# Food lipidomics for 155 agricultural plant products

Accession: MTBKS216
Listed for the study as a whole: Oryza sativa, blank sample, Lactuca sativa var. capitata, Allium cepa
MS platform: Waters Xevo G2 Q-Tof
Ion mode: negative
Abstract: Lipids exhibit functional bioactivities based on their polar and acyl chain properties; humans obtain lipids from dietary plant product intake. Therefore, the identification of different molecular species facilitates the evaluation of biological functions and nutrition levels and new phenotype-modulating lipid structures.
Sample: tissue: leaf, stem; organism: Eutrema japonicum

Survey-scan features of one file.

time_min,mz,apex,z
10.71,670.451,4.7e2,-
10.71,146.966,3.3e2,-
10.71,696.462,4.5e2,-
10.72,219.841,2.1e2,-
10.73,136.051,1.6e2,-
10.73,880.873,2.6e2,-
10.73,201.957,1.6e2,-
10.73,732.460,1.5e2,-
10.74,671.465,4.6e2,-
10.74,319.227,2.7e2,-
10.76,255.822,2.2e2,-
10.76,142.884,3.0e2,-
10.76,109.042,5.6e2,-
10.76,134.033,5.4e2,-
10.76,692.432,4.2e2,-
10.76,219.844,3.0e2,-
10.76,195.808,1.8e2,-
10.76,107.026,1.8e2,-
10.77,243.901,2.9e2,-
10.77,123.054,2.8e2,-
10.77,106.037,2.7e2,-
10.77,197.802,2.5e2,-
10.78,322.713,4.7e2,-
10.78,136.052,3.1e2,-
10.78,156.893,4.8e2,-
10.78,692.448,3.5e2,-
10.79,320.720,5.6e2,-
10.79,671.462,3.7e2,-
10.79,288.758,2.2e2,-
10.79,231.929,4.0e2,-
10.79,670.449,4.6e2,-
10.79,697.474,4.2e2,-
10.79,142.880,2.4e2,-
10.79,318.724,1.8e2,-
10.80,195.815,2.1e2,-
10.80,322.719,3.9e2,-
10.80,137.012,3.8e2,-
10.80,199.810,2.6e2,-
10.80,187.936,1.6e2,-
10.81,182.838,2.2e2,-
10.81,324.712,2.0e2,-
10.81,759.469,1.5e2,-
10.83,187.945,1.8e2,-
10.84,696.474,4.4e2,-
10.84,697.482,3.8e2,-
10.84,121.040,2.8e2,-
10.84,693.455,5.0e2,-
10.84,134.896,1.5e2,-
10.85,221.844,2.5e2,-
10.85,116.027,2.0e2,-
10.85,671.455,5.1e2,-
10.85,195.812,2.7e2,-
10.85,758.471,1.9e2,-
10.86,146.967,4.5e2,-
10.86,101.935,1.5e2,-
10.87,324.707,1.9e2,-
10.87,756.451,1.4e2,-
10.87,320.714,3.2e2,-
10.88,109.041,7.0e2,-
10.88,670.455,4.6e2,-
10.88,124.051,2.3e2,-
10.88,137.034,2.2e2,-
10.88,324.707,1.9e2,-
10.88,937.533,1.6e2,-
10.88,148.047,2.5e2,-
10.89,197.808,4.8e2,-
10.89,697.479,3.9e2,-
10.89,694.445,2.9e2,-
10.89,692.443,5.2e2,-
10.89,142.883,2.6e2,-
10.89,324.715,1.5e2,-
10.90,671.454,4.7e2,-
10.90,144.882,4.5e2,-
10.90,288.752,2.2e2,-
10.90,201.955,1.9e2,-
10.90,137.027,1.8e2,-
10.91,696.456,3.8e2,-
10.91,195.811,3.6e2,-
10.91,123.060,2.6e2,-
10.91,146.966,4.6e2,-
10.91,672.466,2.0e2,-
10.92,221.839,1.8e2,-
10.92,698.480,1.6e2,-
10.92,692.432,5.6e2,-
10.93,101.933,1.5e2,-
10.95,756.451,2.4e2,-
10.95,162.841,1.8e2,-
10.95,670.461,4.9e2,-
10.95,115.922,1.7e2,-
10.95,737.426,1.4e2,-
10.96,697.482,2.6e2,-
10.96,199.805,1.8e2,-
10.96,324.716,1.7e2,-
10.96,180.859,1.7e2,-
10.97,146.967,2.8e2,-
10.97,671.461,3.9e2,-
10.98,727.410,2.1e2,-
10.98,769.373,1.7e2,-
10.98,187.938,2.3e2,-
10.98,694.447,2.6e2,-
10.99,135.054,2.0e2,-
10.99,299.201,4.9e2,-
10.99,124.047,1.8e2,-
11.00,142.880,1.6e2,-
11.01,732.454,2.1e2,-
11.01,110.040,1.6e2,-
11.01,144.880,3.6e2,-
11.01,157.929,3.0e2,-
11.01,320.717,2.9e2,-
11.01,318.718,2.4e2,-
11.01,182.837,2.2e2,-
11.02,195.813,1.5e2,-
11.03,697.480,6.6e2,-
11.03,101.932,2.3e2,-
11.03,671.475,4.0e2,-
11.03,180.838,7.0e2,-
11.04,197.811,1.8e2,-
11.05,755.437,2.6e2,-
11.05,485.282,2.1e2,-
11.05,159.979,1.5e2,-
11.06,696.465,4.9e2,-
11.06,671.468,3.2e2,-
11.06,101.935,2.1e2,-
11.06,324.712,1.8e2,-
11.06,908.874,1.5e2,-
11.07,197.806,3.2e2,-
11.07,344.192,3.2e2,-
11.07,694.448,1.4e2,-
11.07,219.845,4.8e2,-
11.07,754.427,4.7e2,-
11.07,322.712,4.5e2,-
11.08,146.964,3.2e2,-
11.08,670.454,5.4e2,-
11.08,320.715,3.3e2,-
11.09,195.810,1.5e2,-
11.09,201.959,2.0e2,-
11.10,732.441,2.7e2,-
11.11,693.450,6.7e2,-
11.11,100.929,4.1e2,-
11.11,221.847,1.6e2,-
11.11,671.456,4.1e2,-
11.11,182.838,1.6e2,-
11.12,142.880,3.7e2,-
11.13,694.453,3.2e2,-
11.13,119.948,1.5e2,-
11.13,485.267,4.2e2,-
11.13,754.426,2.7e2,-
11.14,671.471,5.0e2,-
11.14,907.874,3.3e2,-
11.14,755.427,3.2e2,-
11.14,159.975,1.8e2,-
11.14,127.050,1.8e2,-
11.14,136.050,1.7e2,-
11.15,107.021,2.0e2,-
11.16,146.966,5.3e2,-
11.17,696.475,2.4e2,-
11.17,101.934,1.6e2,-
11.18,693.443,6.8e2,1
11.18,908.894,3.1e2,1
11.19,696.462,4.5e2,-
11.20,144.880,6.7e2,-
11.20,322.717,3.9e2,-
11.20,221.842,3.4e2,-
11.21,136.052,2.2e2,-
11.21,492.118,2.0e2,-
11.21,324.718,1.6e2,-
11.22,907.891,2.6e2,-
11.23,299.206,5.4e2,-
11.23,142.885,2.6e2,-
11.23,162.889,1.7e2,-
11.23,130.992,1.5e2,-
11.24,127.050,2.5e2,-
11.24,138.022,2.3e2,-
11.24,671.464,3.8e2,1
11.25,243.897,1.8e2,-
11.25,759.474,1.7e2,-
11.25,670.449,6.6e2,-
11.26,219.846,2.7e2,-
11.26,159.977,2.5e2,-
11.26,320.714,4.4e2,-
11.26,134.896,2.9e2,-
11.26,201.952,2.9e2,-
11.26,782.460,1.6e2,-
11.27,755.427,1.9e2,-
11.27,693.445,4.7e2,-
11.27,322.713,3.9e2,-
11.28,106.041,2.0e2,-
11.28,101.934,1.7e2,-
11.29,732.455,2.0e2,-
11.30,144.881,3.6e2,-
11.30,160.844,1.6e2,-
11.30,692.441,6.0e2,-
11.30,322.718,3.0e2,-
11.31,299.204,4.9e2,-
11.31,146.962,4.7e2,-
11.31,324.712,2.3e2,-
11.31,697.492,1.8e2,-
11.32,134.038,1.4e2,-
11.32,319.229,2.1e2,-
11.32,755.445,1.7e2,-
